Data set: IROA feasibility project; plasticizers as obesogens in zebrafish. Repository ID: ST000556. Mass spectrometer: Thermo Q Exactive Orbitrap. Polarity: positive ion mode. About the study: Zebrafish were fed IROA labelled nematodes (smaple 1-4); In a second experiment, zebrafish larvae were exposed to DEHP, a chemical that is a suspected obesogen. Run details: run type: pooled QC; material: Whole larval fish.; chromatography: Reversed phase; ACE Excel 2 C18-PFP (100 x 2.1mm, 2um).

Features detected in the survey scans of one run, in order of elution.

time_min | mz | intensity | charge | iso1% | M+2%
0.67 | 394.791 | 4.5e5 | - | - | -
0.67 | 193.035 | 4.4e5 | - | - | -
0.67 | 476.758 | 4.3e5 | - | - | -
0.67 | 306.829 | 3.8e5 | - | - | -
0.67 | 474.760 | 3.2e5 | - | - | -
0.67 | 452.748 | 3.0e5 | - | - | -
0.67 | 534.713 | 2.9e5 | - | - | -
0.67 | 520.738 | 2.2e5 | - | - | -
0.67 | 592.673 | 2.2e5 | - | - | -
0.67 | 478.754 | 2.2e5 | - | - | -
0.67 | 576.698 | 2.1e5 | - | - | -
0.67 | 536.712 | 1.9e5 | - | - | -
0.67 | 209.009 | 1.6e5 | - | - | -
0.67 | 550.690 | 1.3e5 | - | - | -
0.67 | 350.810 | 1.0e6 | - | - | -
0.67 | 408.767 | 9.8e5 | - | - | -
0.67 | 322.810 | 9.0e5 | - | - | -
0.67 | 268.847 | 8.2e5 | - | - | -
0.67 | 164.909 | 7.6e5 | - | - | -
0.67 | 406.772 | 7.5e5 | - | - | -
0.67 | 326.805 | 6.0e5 | - | - | -
0.67 | 450.754 | 5.8e5 | - | - | -
0.67 | 410.766 | 5.1e5 | - | - | -
0.67 | 466.729 | 4.9e5 | - | - | -
0.67 | 468.725 | 3.9e5 | - | - | -
0.67 | 524.685 | 3.4e5 | - | - | -
0.67 | 448.755 | 3.3e5 | - | - | -
0.67 | 508.710 | 3.1e5 | - | - | -
0.67 | 510.708 | 2.3e5 | - | - | -
0.67 | 568.665 | 1.7e5 | - | - | -
0.67 | 532.718 | 1.7e5 | - | - | -
0.67 | 594.670 | 1.6e5 | - | - | -
0.67 | 578.693 | 1.4e5 | - | - | -
0.67 | 328.801 | 1.3e5 | - | - | -
0.68 | 324.808 | 1.1e6 | - | - | -
0.68 | 382.765 | 7.9e5 | - | - | -
0.68 | 124.922 | 6.4e5 | - | - | -
0.68 | 400.736 | 6.2e5 | - | - | -
0.68 | 380.769 | 5.0e5 | - | - | -
0.68 | 384.764 | 5.0e5 | - | - | -
0.68 | 440.723 | 4.5e5 | - | - | -
0.68 | 442.721 | 3.9e5 | - | - | -
0.68 | 464.732 | 3.4e5 | - | - | -
0.68 | 225.064 | 3.3e5 | - | - | -
0.68 | 584.641 | 2.3e5 | - | - | -
0.68 | 498.680 | 2.3e5 | - | - | -
0.68 | 500.677 | 2.3e5 | - | - | -
0.68 | 582.642 | 2.2e5 | - | - | -
0.68 | 484.700 | 2.1e5 | - | - | -
0.68 | 540.662 | 2.0e5 | - | - | -
0.68 | 344.775 | 2.0e5 | - | - | -
0.68 | 566.670 | 1.8e5 | - | - | -
0.68 | 518.651 | 1.6e5 | - | - | -
0.68 | 386.760 | 1.5e5 | - | - | -
0.68 | 642.597 | 1.5e5 | - | - | -
0.68 | 558.638 | 1.4e5 | - | - | -
0.68 | 340.781 | 1.3e6 | - | - | -
0.68 | 338.785 | 9.8e5 | - | - | -
0.68 | 398.739 | 9.8e5 | - | - | -
0.68 | 142.900 | 6.8e5 | - | - | -
0.68 | 100.917 | 6.8e5 | - | - | -
0.68 | 456.699 | 5.6e5 | - | - | -
0.68 | 458.695 | 5.0e5 | - | - | -
0.68 | 472.672 | 3.4e5 | - | - | -
0.68 | 151.951 | 3.3e5 | - | - | -
0.68 | 516.654 | 2.9e5 | - | - | -
0.68 | 514.655 | 2.9e5 | - | - | -
0.68 | 426.741 | 2.6e5 | - | - | -
0.68 | 181.961 | 2.4e5 | - | - | -
0.68 | 532.627 | 2.1e5 | - | - | -
0.68 | 460.691 | 2.0e5 | - | - | -
0.68 | 418.708 | 1.7e5 | - | - | -
0.68 | 556.639 | 1.5e5 | - | - | -
0.68 | 476.668 | 1.4e5 | - | - | -
0.68 | 84.911 | 1.4e5 | - | - | -
0.68 | 608.644 | 1.4e5 | - | - | -
0.68 | 444.718 | 1.3e5 | - | - | -
0.69 | 231.989 | 1.4e6 | 1 | 9 | 16
0.69 | 298.798 | 8.7e5 | - | - | -
0.69 | 296.799 | 8.6e5 | - | - | -
0.69 | 230.810 | 8.0e5 | - | - | -
0.69 | 284.819 | 7.6e5 | - | - | -
0.69 | 228.813 | 7.2e5 | - | - | -
0.69 | 342.778 | 7.1e5 | - | - | -
0.69 | 356.755 | 6.6e5 | - | - | -
0.69 | 396.744 | 6.0e5 | - | - | -
0.69 | 424.742 | 5.5e5 | - | - | -
0.69 | 79.990 | 5.1e5 | - | - | -
0.69 | 135.977 | 4.9e5 | - | - | -
0.69 | 354.757 | 4.7e5 | - | - | -
0.69 | 242.836 | 4.7e5 | - | - | -
0.69 | 366.785 | 4.4e5 | - | - | -
0.69 | 364.788 | 4.4e5 | - | - | -
0.69 | 300.794 | 4.0e5 | - | - | -
0.69 | 416.712 | 4.0e5 | - | - | -
0.69 | 412.715 | 3.6e5 | - | - | -
0.69 | 422.745 | 3.6e5 | - | - | -
0.69 | 358.751 | 3.4e5 | - | - | -
0.69 | 158.874 | 3.4e5 | - | - | -
0.69 | 174.849 | 3.4e5 | - | - | -
